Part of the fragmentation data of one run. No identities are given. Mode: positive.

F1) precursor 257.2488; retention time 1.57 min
strong (>30%): 91.121 98.980 99.122 105.034 117.067 119.094 157.080 163.074 175.099 179.111 185.137 207.039 210.085 221.020 223.134 238.226 239.150 240.925 257.248
medium (5-30%): 198.085 211.129 240.128

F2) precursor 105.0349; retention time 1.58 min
strong (>30%): 95.052 105.035

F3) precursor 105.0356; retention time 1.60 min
strong (>30%): 105.035
medium (5-30%): 104.082 105.080

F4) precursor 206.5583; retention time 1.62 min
strong (>30%): 99.083 103.068 105.035 119.096 123.084 133.080 137.070 151.074 151.111 153.092 163.055 169.083 171.069 179.996 187.099 188.077 189.080 189.113
medium (5-30%): 179.000 185.045 186.074 204.976

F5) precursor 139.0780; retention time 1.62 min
strong (>30%): 91.055 116.964 121.043 121.061 123.044 126.047
medium (5-30%): 97.069 98.067

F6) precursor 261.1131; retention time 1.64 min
strong (>30%): 87.046 105.033 121.104 125.060 134.104 151.107 153.097 155.113 183.120 184.119 191.111 201.115 203.159 217.942 221.076 225.152 227.167 235.052 242.043 242.124 245.074 251.073

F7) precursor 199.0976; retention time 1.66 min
strong (>30%): 95.050 105.033 116.880 121.067 123.044 123.084 127.074 128.026 139.075 140.081 153.094 163.078 174.980 180.056 181.084 182.117 183.104 183.128 192.093 197.048 199.096
medium (5-30%): 99.047

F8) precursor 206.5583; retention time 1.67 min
strong (>30%): 86.029 87.042 95.085 97.864 105.036 122.106 123.081 133.066 133.116 143.109 147.036 150.110 159.092 183.060 185.007 186.093 187.095 188.133 188.962 194.980 195.055 197.016

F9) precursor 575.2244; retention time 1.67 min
strong (>30%): 337.109 365.135 366.141
medium (5-30%): 160.996 209.083 223.096 225.078 227.090 233.082 245.040 249.168 261.114 263.085 265.149 271.139 279.019 337.159 363.185 389.117 398.192 413.090 560.280

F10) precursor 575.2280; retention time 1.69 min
strong (>30%): 261.112 337.104 365.136
medium (5-30%): 162.082 165.839 185.078 217.106 223.100 225.116 233.080 247.095 262.113 263.089 264.167 311.993 327.026 330.070 331.166 338.108 357.082 366.138 388.655

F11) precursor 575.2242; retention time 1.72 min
strong (>30%): 201.124 261.110 263.101 278.080 337.106 365.137 366.142
medium (5-30%): 125.101 143.078 179.077 207.033 213.865 217.107 227.090 228.128 233.084 264.128 313.195 367.148 381.143 417.108 435.175

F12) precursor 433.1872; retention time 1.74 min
strong (>30%): 233.081
medium (5-30%): 119.096 122.100 149.063 167.103 217.078 218.077 223.096 225.106 231.119 233.133 235.092 239.058 239.092 245.024 248.115 252.088 253.061 280.132 294.110 335.106 390.063

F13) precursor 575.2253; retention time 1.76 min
strong (>30%): 170.043 182.158 185.086 197.015 223.100 261.112 261.164 263.076 276.025 283.121 290.098 313.171 317.128 337.105 338.111 355.183 365.140 366.141 371.074 371.204 373.154 383.148

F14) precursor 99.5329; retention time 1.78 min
strong (>30%): 81.055

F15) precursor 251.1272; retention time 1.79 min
strong (>30%): 79.055 95.084 101.070 123.123 151.079 155.071 155.113 156.080 165.090 167.996 197.090 204.086 205.050 207.111 215.138 230.108 249.108 251.129
medium (5-30%): 161.081 167.070 177.128 231.881

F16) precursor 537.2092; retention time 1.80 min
strong (>30%): 337.107
medium (5-30%): 225.113 338.110 339.113
weak (<5%): 101.126 217.048 223.092 281.101 291.087 295.076 307.162 391.135

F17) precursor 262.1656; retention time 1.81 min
strong (>30%): 97.116 98.974 99.049 107.088 121.100 122.108 125.099 127.079 133.102 136.078 151.113 157.080 170.998 172.084 183.071 185.114 188.074 223.108 226.147 227.165 233.130 262.168

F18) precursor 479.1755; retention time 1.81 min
strong (>30%): 133.051 133.105 167.096 185.085 197.079 209.080 217.152 221.083 223.153 227.090 228.107 235.104 253.099 267.121 276.061 281.103 283.128 299.057 317.124 333.056 433.128 459.107

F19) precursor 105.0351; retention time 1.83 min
strong (>30%): 105.035 105.075

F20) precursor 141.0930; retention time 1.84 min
strong (>30%): 80.947 95.091 97.068 98.068 98.986 113.107 121.972 123.086 124.089 131.974 141.095

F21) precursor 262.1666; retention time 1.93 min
strong (>30%): 94.065 109.105 110.067 129.055 133.106 146.099 147.084 151.116 168.043 169.031 169.086 169.123 187.135 217.112 218.092 226.145 227.151 244.156 245.153 254.103 258.114 262.167

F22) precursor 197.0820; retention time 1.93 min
strong (>30%): 151.043 179.069 181.091 197.082
medium (5-30%): 78.985 91.056 93.074 108.887 125.061 133.105 135.081 137.074 140.044 152.046 152.073 152.124 154.094 157.020 161.066 166.057 181.129 187.065

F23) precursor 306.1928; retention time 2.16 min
strong (>30%): 82.110 95.049 99.047 105.051 119.090 135.117 149.134 188.073 195.137 213.142 240.059 242.124 252.160 253.109 260.124 270.174 271.176 285.058 287.079 287.982 288.182 304.184

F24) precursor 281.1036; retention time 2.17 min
strong (>30%): 125.062 127.039 139.081 143.004 143.095 153.054 172.016 184.073 185.085 187.077 191.075 203.028 203.077 221.044 229.120 233.051 244.167 259.066 263.091 270.011 279.121 281.103

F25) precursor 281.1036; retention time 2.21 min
strong (>30%): 187.076 259.068 263.090 268.073 277.077 281.103
medium (5-30%): 81.044 124.994 127.040 130.079 137.026 140.993 151.089 184.032 185.083 189.102 191.075 208.136 219.072 219.106 235.116 243.133

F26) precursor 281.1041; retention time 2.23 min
strong (>30%): 97.032 139.077 139.139 157.067 163.075 170.092 185.080 195.125 202.049 213.202 216.135 219.044 219.102 241.017 259.064 263.091 263.117 263.138 263.248 265.145 268.071 281.103

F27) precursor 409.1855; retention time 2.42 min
strong (>30%): 278.162 409.186
medium (5-30%): 102.057 109.068 125.059 147.101 162.082 181.059 190.154 206.096 211.097 227.120 243.217 252.107 260.155 277.116 291.138 323.140 331.111 349.187 389.117 407.193

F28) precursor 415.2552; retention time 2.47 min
strong (>30%): 102.091 107.051 133.088 135.073 155.078 161.094 177.114 178.089 202.109 216.125 238.015 251.127 263.088 354.232 413.175 415.252
medium (5-30%): 101.061 115.042 154.897 155.138 163.064 313.117

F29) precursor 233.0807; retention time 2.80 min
strong (>30%): 197.120 233.080
medium (5-30%): 110.071 121.102 127.108 132.054 138.100 139.076 147.118 155.108 157.067 157.095 172.128 175.078 191.067 192.074 198.118 201.098 214.149 216.062 217.116 229.089

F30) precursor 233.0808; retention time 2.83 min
strong (>30%): 233.080
medium (5-30%): 76.043 95.049 141.095 154.139 157.090 158.999 167.034 167.059 174.124 175.984 178.041 180.060 187.152 191.155 197.119 199.107 200.057 209.072 213.081 214.144 221.115

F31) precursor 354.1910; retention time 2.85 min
strong (>30%): 354.191
medium (5-30%): 123.046 123.082 126.063 145.104 157.017 159.069 193.064 216.127 229.162 231.128 245.127 248.835 271.077 271.175 279.158 281.091 290.101 295.117 317.157 338.200 352.180

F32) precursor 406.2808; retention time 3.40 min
strong (>30%): 93.117 97.065 109.067 130.097 155.072 155.103 177.114 179.072 191.083 207.065 216.106 233.085 235.128 242.142 277.224 295.222 352.247 355.205 370.259 384.114 404.251 406.284

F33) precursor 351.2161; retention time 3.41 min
strong (>30%): 351.215
medium (5-30%): 99.045 109.064 121.100 151.099 186.093 188.179 200.118 216.159 219.135 235.096 236.065 259.134 291.120 293.139 293.172 297.169 312.906 314.218 315.191 332.225 334.206

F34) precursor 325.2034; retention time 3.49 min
strong (>30%): 99.044 126.100 145.106 151.112 163.079 179.113 205.123 213.166 241.081 249.150 265.151 289.188 291.199 306.209 306.243 307.155 307.188 308.190 309.171 309.205 323.149 323.183

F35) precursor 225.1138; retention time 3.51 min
strong (>30%): 225.110
medium (5-30%): 81.076 91.056 99.010 107.087 109.033 109.103 121.065 125.100 127.073 129.995 144.059 147.089 151.119 161.099 173.134 179.107 181.059 188.124 189.094 202.109 207.105

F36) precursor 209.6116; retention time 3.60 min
strong (>30%): 105.036 149.062
medium (5-30%): 94.072 99.047 105.073 123.042 123.085 127.076 135.084 147.117 150.063 151.116 153.089 158.040 175.149 177.053 181.085 187.038 191.077 193.123 200.068 201.109

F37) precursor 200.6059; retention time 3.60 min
strong (>30%): 95.089 113.095 113.989 125.063 137.097 139.117 146.169 151.015 152.038 155.073 156.095 157.017 158.961 165.090 173.134 180.058 182.977 183.106 183.149 188.094 189.143 199.079

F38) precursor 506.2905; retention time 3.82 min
strong (>30%): 177.032 506.287
medium (5-30%): 89.060 107.086 124.082 125.101 165.090 183.122 187.174 227.130 235.206 245.139 264.237 291.154 292.224 310.244 367.214 397.189 471.258 473.270 487.268 504.301

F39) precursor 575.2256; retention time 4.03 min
strong (>30%): 261.111 278.192 337.107 338.112
medium (5-30%): 163.113 191.090 262.111 279.193 337.210 365.140
weak (<5%): 124.085 125.100 151.116 166.092 175.154 215.135 217.872 262.817 335.174 471.305 487.276 543.273

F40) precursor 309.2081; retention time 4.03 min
strong (>30%): 99.045 105.033 107.080 109.065 109.100 139.081 155.108 165.057 167.052 205.127 219.147 224.092 227.167 233.151 237.150 239.153 249.145 257.203 273.190 290.208 291.197 293.215

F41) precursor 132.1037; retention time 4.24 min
strong (>30%): 86.098 132.105
medium (5-30%): 76.058 87.111 115.018

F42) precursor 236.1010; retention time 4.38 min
strong (>30%): 236.101
medium (5-30%): 81.058 105.033 109.103 125.098 151.054 151.098 163.080 188.072 190.062 191.042 194.090 201.036 206.122 209.053 215.125 220.128 222.106 224.128 226.093 227.063 227.129

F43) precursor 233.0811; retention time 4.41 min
strong (>30%): 233.080
medium (5-30%): 86.069 101.856 137.067 143.083 149.072 152.050 163.111 167.044 169.127 175.130 179.109 191.097 199.118 200.087 202.120 205.053 211.135 213.123 215.099 221.096 225.024

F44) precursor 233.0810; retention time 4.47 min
strong (>30%): 233.080
medium (5-30%): 85.069 93.068 97.065 105.037 142.128 163.068 178.025 178.098 179.021 179.109 184.070 187.098 192.096 194.123 197.087 202.103 210.099 214.048 218.071 221.114 229.035

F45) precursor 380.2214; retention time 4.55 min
strong (>30%): 81.076 93.072 97.066 107.088 121.043 121.104 125.099 149.135 163.079 163.116 177.092 177.130 217.191 241.119 245.192 249.148 250.147 276.173 299.146 327.200 361.203 362.204

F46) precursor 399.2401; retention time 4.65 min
strong (>30%): 189.108 193.125 211.134 227.130 363.215 365.232 399.238
medium (5-30%): 84.961 99.048 129.057 209.120 209.157 212.176 225.114 251.813 282.870 300.895 366.239 379.210 379.251 390.722 397.246

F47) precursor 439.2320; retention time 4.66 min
strong (>30%): 437.258 439.232
medium (5-30%): 111.084 133.107 159.079 163.112 171.107 183.106 189.113 195.112 209.116 225.147 227.135 245.076 259.131 308.871 399.999 403.256 421.299 425.254 437.199 437.213

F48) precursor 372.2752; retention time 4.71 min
strong (>30%): 97.102 98.076 123.122 129.057 149.060 151.110 175.143 176.118 177.146 189.118 199.163 209.095 221.117 242.182 279.236 291.070 313.180 336.223 337.212 353.200 354.262 355.216

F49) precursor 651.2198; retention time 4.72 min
strong (>30%): 337.106
medium (5-30%): 227.128 335.188 335.223 337.200 338.111 443.226 648.400 649.340 649.397
weak (<5%): 173.136 189.118 333.175 339.110 398.219 401.218 451.233 495.282 612.313 631.335

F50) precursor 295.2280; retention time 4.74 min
strong (>30%): 75.980 95.085 109.103 114.078 125.096 133.111 135.124 141.097 151.080 153.093 167.144 170.092 179.142 207.124 259.209 274.158 276.090 276.199 277.215 278.221 293.219 295.224

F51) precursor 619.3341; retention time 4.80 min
strong (>30%): 141.090 183.103 189.110 207.142 227.129 243.123 245.138 337.110 340.197 397.221 411.202 415.233 429.208 431.227 459.233 563.333 581.300 599.306 601.325 617.291 617.354 619.343

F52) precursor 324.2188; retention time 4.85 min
strong (>30%): 93.074 95.084 97.069 97.104 115.039 115.084 116.992 123.083 137.100 143.106 151.025 154.124 162.992 169.059 173.134 205.122 219.147 279.191 289.182 306.204 307.189 324.215

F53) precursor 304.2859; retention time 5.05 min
strong (>30%): 304.286
medium (5-30%): 139.116 141.052 153.091 173.100 173.147 185.161 189.112 193.080 202.103 205.121 215.055 232.168 238.253 249.217 249.274 251.000 259.162 264.195 268.265 275.185 287.209

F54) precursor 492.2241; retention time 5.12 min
strong (>30%): 117.094 149.029 149.062 163.078 193.087 237.078 341.102
medium (5-30%): 107.086 161.134 163.114 177.130 182.090 201.137 207.070 210.121 221.116 222.126 265.108 342.111 472.307 490.252 490.284

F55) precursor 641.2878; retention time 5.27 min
strong (>30%): 337.103 639.336 641.286
medium (5-30%): 149.060 167.106 179.104 184.085 199.139 205.130 222.176 225.116 227.061 227.125 245.068 253.168 301.101 353.197 353.246 453.181 607.308 638.395 639.376

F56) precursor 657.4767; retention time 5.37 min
strong (>30%): 337.107 338.109 339.111 340.113 619.225
medium (5-30%): 117.091 123.123 125.097 149.058 167.106 181.125 205.120 213.110 227.128 251.182 271.164 283.156 301.190 341.118 397.224 453.250 641.318

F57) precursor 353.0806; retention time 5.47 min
strong (>30%): 353.082
medium (5-30%): 101.023 109.101 119.087 149.063 149.133 153.101 163.071 183.074 189.241 193.122 214.120 222.093 227.176 243.219 251.239 267.055 303.116 319.220 331.183 337.239 351.215

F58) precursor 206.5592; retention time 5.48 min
strong (>30%): 105.035 179.001 195.051 204.058
medium (5-30%): 81.029 86.970 90.044 106.036 117.005 160.884 160.994 162.003 183.001 186.044 187.119 194.988 195.196 195.983 196.122 197.016 198.011 200.988

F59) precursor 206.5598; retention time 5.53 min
strong (>30%): 105.036 160.995 195.048
medium (5-30%): 100.944 107.041 108.956 125.070 141.097 145.082 146.073 161.996 171.123 179.000 184.056 186.044 188.157 189.011 194.983 196.134 197.013 199.994 204.046

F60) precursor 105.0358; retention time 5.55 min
strong (>30%): 105.037
medium (5-30%): 91.056 97.034

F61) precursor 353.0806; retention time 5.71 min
strong (>30%): 351.121
medium (5-30%): 99.081 109.102 125.096 135.117 139.113 147.117 149.133 167.139 181.150 209.048 217.118 245.233 263.235 271.159 298.256 305.252 313.187 322.150 334.316 350.883 351.212

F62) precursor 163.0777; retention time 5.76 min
strong (>30%): 105.036 119.053 163.079
medium (5-30%): 91.058 106.038 120.054 123.083

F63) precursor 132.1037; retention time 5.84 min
strong (>30%): 86.099 132.105
medium (5-30%): 95.885 113.967

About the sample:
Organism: Homo sapiens
Acquired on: maXis
Preparation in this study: Swab samples, reversed-phase C18 column, positive ion mode LC-MS on a maXis qTOF instrument.
Study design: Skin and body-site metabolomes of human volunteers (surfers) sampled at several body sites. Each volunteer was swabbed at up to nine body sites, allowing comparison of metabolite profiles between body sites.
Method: C18 column, positive mode, maXis
Material: swab, ear
Data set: Surferbiome Morocco
Accession: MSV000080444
